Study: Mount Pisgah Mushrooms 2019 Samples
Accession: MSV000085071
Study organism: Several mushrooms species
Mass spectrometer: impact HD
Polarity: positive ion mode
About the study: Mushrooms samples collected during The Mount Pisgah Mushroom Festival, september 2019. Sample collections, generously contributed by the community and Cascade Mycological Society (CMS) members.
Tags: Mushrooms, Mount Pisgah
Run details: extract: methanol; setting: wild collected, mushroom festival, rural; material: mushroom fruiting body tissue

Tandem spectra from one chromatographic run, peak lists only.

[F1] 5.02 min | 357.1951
121.0770: 7; 133.0792: 6; 145.0808: 5; 146.0145: 8; 147.0922: 4; 161.1109: 5; 191.0860: 35; 192.0881: 5; 197.1183: 6; 204.1180: 5; 214.1471: 4; 228.0980: 4; 253.1847: 10; 270.2072: 6; 271.1917: 5; 312.2196: 7; 313.2226: 5; 314.1325: 3; 329.1636: 85; 330.1633: 12; 357.1957: 100

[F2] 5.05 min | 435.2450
67.0254: 4; 81.0422: 14; 83.0577: 4; 93.0436: 8; 95.0593: 23; 98.9585: 57; 107.0609: 9; 109.0763: 17; 119.0615: 6; 121.0773: 9; 123.0935: 12; 133.0783: 9; 135.0942: 7; 137.1102: 6; 147.0956: 8; 149.1111: 7; 151.1267: 5; 154.9896: 78; 161.1119: 8; 163.1274: 8; 173.0014: 17; 175.1284: 9; 245.2120: 15; 263.2234: 32; 264.2274: 6; 337.2642: 100; 338.2672: 22

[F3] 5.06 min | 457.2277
81.0422: 5; 95.0591: 4; 107.0611: 2; 109.0771: 4; 120.9431: 9; 123.0945: 3; 136.9088: 2; 161.1134: 3; 176.9737: 5; 194.9855: 37; 337.2635: 54; 338.2671: 16; 339.2704: 2; 359.2476: 3; 377.2582: 12; 378.2646: 3; 439.2187: 13; 440.2194: 4; 457.2276: 100

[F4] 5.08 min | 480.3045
119.0595: 4; 121.0787: 7; 123.9909: 5; 124.9139: 27; 137.0345: 5; 142.9253: 9; 198.9561: 5; 216.9660: 5; 234.9820: 8; 308.2858: 9; 339.2802: 100; 340.2847: 21; 341.2877: 5; 461.2003: 86; 462.2000: 18; 473.1918: 5; 478.2748: 5; 478.7755: 4

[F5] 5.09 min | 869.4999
98.9584: 6; 123.0929: 4; 154.9899: 40; 155.9939: 4; 173.0014: 16; 245.2111: 14; 263.2240: 56; 264.2262: 10; 337.2645: 100; 338.2656: 25; 417.2352: 10

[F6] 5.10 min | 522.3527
86.0691: 4; 104.0817: 24; 124.9765: 5; 184.0548: 100; 185.0581: 6; 339.2796: 4; 504.3417: 4; 522.3528: 16

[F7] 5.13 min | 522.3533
86.0693: 5; 104.0816: 26; 184.0547: 100; 185.0581: 8; 339.2791: 5; 504.3421: 5; 522.3527: 15

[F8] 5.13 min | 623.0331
289.9326: 4; 331.9419: 10; 351.9529: 4; 353.9465: 4; 373.9584: 4; 393.9645: 13; 413.9702: 9; 415.9667: 13; 455.9838: 11; 457.9804: 5; 475.9900: 16; 477.9854: 28; 540.0042: 74; 541.0063: 9; 558.0158: 25; 559.0182: 4; 623.0319: 100

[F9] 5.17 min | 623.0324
125.9682: 4; 289.9309: 4; 331.9444: 7; 351.9527: 7; 393.9637: 19; 413.9705: 10; 415.9648: 8; 455.9853: 14; 457.9791: 6; 475.9920: 14; 477.9843: 27; 540.0042: 74; 541.0067: 8; 558.0137: 21; 623.0322: 100

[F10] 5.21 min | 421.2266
146.9609: 47; 203.0262: 11; 221.0391: 38; 321.1322: 65; 322.1375: 9; 337.1947: 5; 351.1750: 4; 421.2263: 100

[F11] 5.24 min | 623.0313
269.9268: 4; 290.9176: 4; 291.9270: 4; 311.9362: 4; 331.9433: 6; 351.9508: 5; 353.9456: 4; 393.9630: 12; 413.9680: 10; 415.9647: 8; 455.9814: 13; 457.9761: 4; 475.9899: 14; 477.9852: 23; 540.0032: 77; 541.0085: 9; 558.0156: 22; 623.0316: 100

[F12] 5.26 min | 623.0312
269.9241: 5; 289.9319: 5; 311.9365: 4; 329.9487: 4; 331.9435: 10; 333.9411: 5; 351.9503: 7; 353.9466: 5; 373.9569: 5; 393.9630: 18; 413.9729: 10; 415.9653: 12; 455.9829: 17; 457.9773: 5; 475.9888: 19; 477.9843: 32; 540.0035: 94; 541.0067: 11; 558.0157: 27; 623.0310: 100

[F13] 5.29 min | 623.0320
289.9341: 5; 290.9136: 4; 311.9384: 4; 331.9440: 10; 351.9547: 7; 353.9496: 4; 373.9568: 4; 393.9634: 17; 413.9697: 12; 415.9684: 12; 455.9821: 13; 457.9776: 6; 475.9875: 15; 477.9843: 25; 478.9846: 4; 540.0031: 71; 541.0069: 9; 558.0147: 24; 559.0176: 4; 623.0327: 100

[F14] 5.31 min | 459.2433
95.0581: 5; 97.0746: 5; 109.0723: 4; 120.9410: 24; 121.0403: 11; 121.0777: 16; 135.0939: 8; 138.9521: 4; 149.1129: 10; 161.1075: 6; 173.0803: 10; 187.0937: 6; 194.9860: 19; 218.0849: 5; 265.2407: 6; 337.2670: 9; 339.2167: 5; 339.2791: 100; 340.2839: 21; 341.2920: 4; 377.2504: 4; 451.2213: 7; 457.2288: 18; 457.3077: 6; 459.2397: 14

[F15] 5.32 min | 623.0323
289.9349: 4; 290.9155: 5; 291.9287: 4; 331.9450: 7; 351.9508: 7; 393.9633: 19; 413.9695: 11; 415.9682: 9; 455.9831: 16; 457.9805: 6; 475.9885: 18; 477.9844: 31; 478.9847: 4; 540.0035: 78; 541.0070: 10; 558.0142: 22; 623.0309: 100

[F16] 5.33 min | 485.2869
89.0326: 1; 121.0406: 2; 131.0472: 1; 133.0638: 3; 139.0519: 1; 144.0558: 2; 163.0930: 1; 165.0708: 1; 177.0923: 1; 199.1299: 1; 239.1282: 1; 247.1897: 1; 291.2191: 1; 295.1378: 1; 330.2301: 1; 346.2654: 1; 355.2613: 1; 407.1895: 1; 422.7165: 1; 451.2292: 2; 452.2278: 1; 465.2978: 2; 467.3119: 1; 482.2785: 3; 482.7809: 2; 483.2735: 1; 483.3202: 1; 485.2863: 100

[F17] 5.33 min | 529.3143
121.0423: 3; 133.0627: 3; 135.0586: 1; 136.0384: 1; 144.0580: 2; 166.0343: 2; 177.0914: 1; 247.1926: 2; 253.1881: 2; 336.2423: 1; 341.1862: 1; 357.1895: 1; 381.2521: 2; 407.1968: 1; 451.2263: 1; 467.2970: 2; 491.3026: 1; 495.2539: 1; 525.2802: 1; 526.3107: 3; 527.2708: 1; 527.3188: 7; 529.3149: 100

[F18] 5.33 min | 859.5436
291.0586: 1; 309.0634: 3; 859.5441: 100

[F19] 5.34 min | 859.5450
247.1896: 1; 309.0646: 1; 459.2394: 1; 856.5861: 1; 859.5432: 100

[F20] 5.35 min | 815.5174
309.0646: 1; 815.5167: 100

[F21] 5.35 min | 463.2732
85.0741: 2; 89.0351: 2; 120.9405: 2; 121.0395: 3; 133.0656: 1; 149.1126: 1; 155.0985: 2; 166.0699: 1; 171.0959: 1; 175.0908: 1; 176.9695: 1; 177.0922: 2; 188.0849: 1; 194.9844: 3; 247.1886: 1; 249.1183: 1; 340.2845: 7; 341.2870: 2; 350.6720: 1; 353.1915: 1; 381.2791: 1; 437.2292: 1; 442.2465: 2; 460.2458: 17; 460.7701: 4; 461.2504: 8; 461.7651: 2; 463.2715: 100

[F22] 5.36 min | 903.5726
193.1075: 1; 265.2370: 1; 291.2195: 1; 339.2805: 1; 459.2396: 3; 460.2394: 1; 465.3047: 1; 467.3102: 1; 475.2101: 1; 481.2314: 1; 503.2008: 1; 899.6292: 1; 901.6125: 1; 903.5695: 100

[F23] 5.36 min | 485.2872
105.0432: 7; 121.0774: 10; 124.9145: 10; 137.0370: 10; 140.0445: 5; 155.0503: 6; 159.1007: 6; 171.0953: 5; 173.1127: 5; 177.0658: 5; 183.0893: 7; 187.0899: 5; 187.1305: 8; 193.0662: 7; 247.1889: 5; 363.1876: 5; 372.2044: 6; 449.3027: 13; 464.2202: 24; 465.2242: 8; 465.2923: 6; 467.3071: 20; 468.3194: 6; 475.1976: 6; 482.2316: 25; 483.2324: 10; 483.2954: 5; 485.2870: 100

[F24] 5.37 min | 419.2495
69.0415: 4; 83.0578: 10; 95.0599: 7; 98.9582: 38; 109.0769: 7; 121.0772: 14; 123.0934: 4; 135.0944: 11; 151.1289: 4; 154.9902: 100; 155.9933: 4; 247.2299: 5; 265.2392: 8; 416.7398: 5; 419.2462: 5

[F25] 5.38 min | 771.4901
133.0645: 1; 457.1990: 1; 475.2086: 1; 771.4901: 100

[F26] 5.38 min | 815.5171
481.2253: 1; 555.4735: 1; 812.5639: 1; 815.5180: 100

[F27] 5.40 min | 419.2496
83.0575: 9; 95.0593: 16; 97.0746: 12; 98.9592: 27; 121.0766: 8; 122.0791: 5; 135.0954: 10; 151.0522: 6; 153.1069: 6; 154.9892: 100; 247.2290: 8; 265.2391: 12

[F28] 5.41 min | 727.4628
339.2716: 2; 372.2506: 1; 491.3505: 1; 507.3826: 1; 655.4135: 1; 725.4250: 1; 727.4641: 100

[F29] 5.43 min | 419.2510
98.9573: 60; 135.0933: 20; 154.9909: 100; 155.0653: 18; 173.1121: 16; 212.1094: 16; 265.2401: 23; 293.1246: 20; 375.1806: 25; 393.1880: 34

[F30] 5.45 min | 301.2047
105.0435: 6; 109.0753: 12; 117.0459: 48; 118.0508: 8; 129.0459: 5; 131.0625: 45; 133.0786: 100; 134.0815: 7; 141.0479: 4; 143.0644: 19; 145.0796: 12; 147.0973: 12; 159.0966: 54; 171.0984: 4; 173.1126: 40; 174.1165: 5; 185.1139: 20; 187.1291: 7; 199.1312: 6; 223.1342: 4; 255.1952: 7

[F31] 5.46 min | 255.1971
128.0378: 7; 129.0474: 16; 131.0627: 86; 132.0654: 4; 143.0636: 34; 144.0667: 7; 159.0966: 7; 173.1133: 100; 174.1183: 14; 185.1136: 47; 186.1185: 12

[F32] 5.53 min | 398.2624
105.0448: 54; 106.0482: 4; 186.1097: 7; 198.1103: 15; 220.1552: 5; 324.2220: 87; 325.2260: 16; 340.2177: 4; 342.2333: 100; 343.2373: 24; 380.2498: 6; 398.2598: 14

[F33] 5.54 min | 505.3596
136.0893: 10; 162.1085: 14; 177.0339: 18; 248.1507: 4; 277.1889: 12; 278.1995: 15; 290.2026: 18; 346.2657: 100; 347.2687: 31; 348.2690: 5; 459.3516: 17; 489.2914: 5; 505.3600: 98

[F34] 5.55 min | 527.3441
137.0335: 4; 300.1832: 28; 301.1885: 7; 370.2651: 17; 396.2472: 4; 414.2524: 42; 415.2587: 16; 436.2170: 5; 491.3067: 5; 525.3141: 6; 527.3422: 100

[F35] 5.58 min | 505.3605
134.0739: 16; 137.0760: 5; 148.0911: 4; 173.1119: 5; 177.0342: 9; 190.1385: 5; 249.1538: 4; 260.1852: 4; 277.1864: 11; 278.1961: 21; 279.1979: 9; 289.1990: 4; 290.2011: 20; 291.2052: 6; 300.1820: 4; 302.1972: 5; 344.2549: 6; 345.2515: 5; 346.2651: 96; 347.2685: 23; 358.2674: 5; 425.1967: 7; 443.2012: 11; 445.1633: 5; 447.3273: 4; 459.3481: 10; 503.3450: 17; 505.3611: 100

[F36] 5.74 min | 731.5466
374.2498: 11; 374.7518: 5; 377.2586: 100; 378.2619: 24

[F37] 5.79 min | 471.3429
109.0771: 27; 121.0779: 33; 137.0377: 55; 139.0514: 20; 145.0800: 19; 147.0955: 35; 159.0972: 26; 161.1109: 29; 173.1128: 19; 185.1136: 30; 187.1291: 43; 199.1334: 32; 201.1450: 21; 213.1462: 24; 227.1630: 28; 239.1662: 21; 241.1825: 18; 253.1812: 17; 255.1966: 25; 323.2638: 33; 341.2793: 17; 433.3050: 100; 434.3063: 37; 435.3159: 42; 436.3210: 17; 451.3138: 55; 452.3178: 19; 453.3285: 37

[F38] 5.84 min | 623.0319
289.9308: 4; 331.9429: 10; 351.9528: 6; 393.9635: 13; 413.9689: 9; 415.9669: 9; 455.9810: 14; 457.9839: 5; 475.9910: 11; 477.9842: 24; 540.0024: 80; 541.0087: 9; 558.0149: 26; 623.0314: 100

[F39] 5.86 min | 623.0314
287.9334: 4; 289.9291: 5; 290.9175: 6; 291.9255: 5; 331.9434: 11; 351.9495: 8; 393.9627: 18; 413.9701: 12; 415.9674: 16; 455.9826: 16; 475.9906: 24; 477.9838: 38; 540.0043: 95; 541.0064: 11; 558.0139: 29; 623.0310: 100

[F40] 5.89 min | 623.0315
289.9299: 5; 331.9429: 10; 351.9472: 6; 353.9467: 5; 393.9626: 15; 413.9723: 13; 415.9630: 11; 455.9830: 11; 457.9810: 4; 475.9901: 15; 477.9849: 30; 540.0034: 87; 541.0059: 10; 558.0144: 29; 623.0315: 100

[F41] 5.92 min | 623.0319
125.9671: 5; 289.9297: 5; 290.9182: 4; 331.9433: 8; 351.9514: 7; 373.9565: 4; 393.9650: 14; 413.9709: 11; 415.9650: 10; 455.9820: 14; 457.9794: 4; 475.9895: 15; 477.9847: 35; 540.0035: 78; 541.0057: 8; 558.0131: 26; 623.0308: 100

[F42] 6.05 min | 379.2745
107.0636: 3; 116.0458: 9; 121.0766: 5; 130.9768: 8; 185.1176: 3; 321.2016: 8; 322.1979: 9; 339.2091: 13; 340.2165: 9; 358.2250: 4; 379.2735: 100

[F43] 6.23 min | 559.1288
195.0866: 6; 223.0504: 7; 225.0262: 5; 301.2000: 100; 302.2026: 18; 311.2828: 6; 358.0543: 7; 557.3275: 5; 559.1281: 51

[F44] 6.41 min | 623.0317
269.9259: 6; 289.9312: 5; 291.9273: 4; 309.9415: 4; 311.9326: 4; 329.9497: 4; 331.9443: 14; 351.9538: 9; 391.9714: 4; 393.9638: 23; 395.9604: 5; 413.9716: 15; 415.9626: 11; 455.9819: 17; 457.9788: 5; 475.9887: 20; 476.9910: 4; 477.9854: 35; 478.9702: 5; 540.0038: 82; 541.0041: 9; 558.0128: 32; 623.0325: 100

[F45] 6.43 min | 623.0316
289.9318: 7; 331.9418: 7; 351.9530: 4; 393.9623: 18; 413.9666: 12; 415.9668: 10; 455.9821: 20; 457.9796: 5; 475.9889: 14; 477.9867: 29; 540.0037: 77; 541.0055: 11; 558.0150: 31; 623.0305: 100

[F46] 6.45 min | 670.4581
95.0609: 6; 117.0677: 6; 233.1621: 5; 337.2623: 6; 352.2762: 6; 530.4598: 7; 575.5021: 23; 622.0309: 20; 670.4566: 100

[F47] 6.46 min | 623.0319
125.9673: 4; 269.9261: 5; 289.9311: 5; 329.9443: 4; 331.9444: 10; 351.9525: 8; 393.9619: 20; 413.9693: 12; 415.9650: 9; 455.9821: 18; 457.9764: 7; 475.9906: 17; 477.9853: 31; 478.9808: 4; 540.0031: 79; 541.0018: 11; 558.0118: 24; 602.0262: 4; 623.0319: 100

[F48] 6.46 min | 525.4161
105.0441: 3; 135.0581: 2; 421.3599: 3; 467.3456: 1; 522.5923: 2; 523.5898: 1; 525.4180: 100

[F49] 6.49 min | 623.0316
287.9336: 6; 289.9290: 6; 290.9142: 4; 309.9438: 4; 329.9500: 4; 331.9428: 11; 351.9506: 9; 352.9354: 4; 373.9566: 3; 393.9632: 16; 413.9689: 13; 415.9661: 10; 455.9836: 17; 457.9779: 6; 475.9913: 19; 477.9874: 26; 540.0042: 82; 541.0038: 11; 558.0153: 35; 559.0157: 4; 623.0325: 100

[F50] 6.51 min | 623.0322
269.9225: 4; 331.9440: 9; 351.9527: 7; 353.9413: 4; 373.9507: 4; 393.9626: 18; 413.9713: 11; 415.9699: 11; 455.9861: 15; 457.9768: 7; 475.9905: 12; 477.9852: 30; 494.0046: 4; 540.0035: 91; 541.0071: 9; 558.0157: 25; 623.0317: 100

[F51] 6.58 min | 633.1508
79.0311: 2; 139.0533: 3; 166.0366: 2; 223.0452: 4; 283.0357: 3; 301.0500: 4; 337.2617: 3; 357.0608: 8; 358.0645: 4; 359.0291: 2; 374.0828: 2; 403.3257: 2; 630.3228: 2; 631.4699: 2; 633.1512: 100
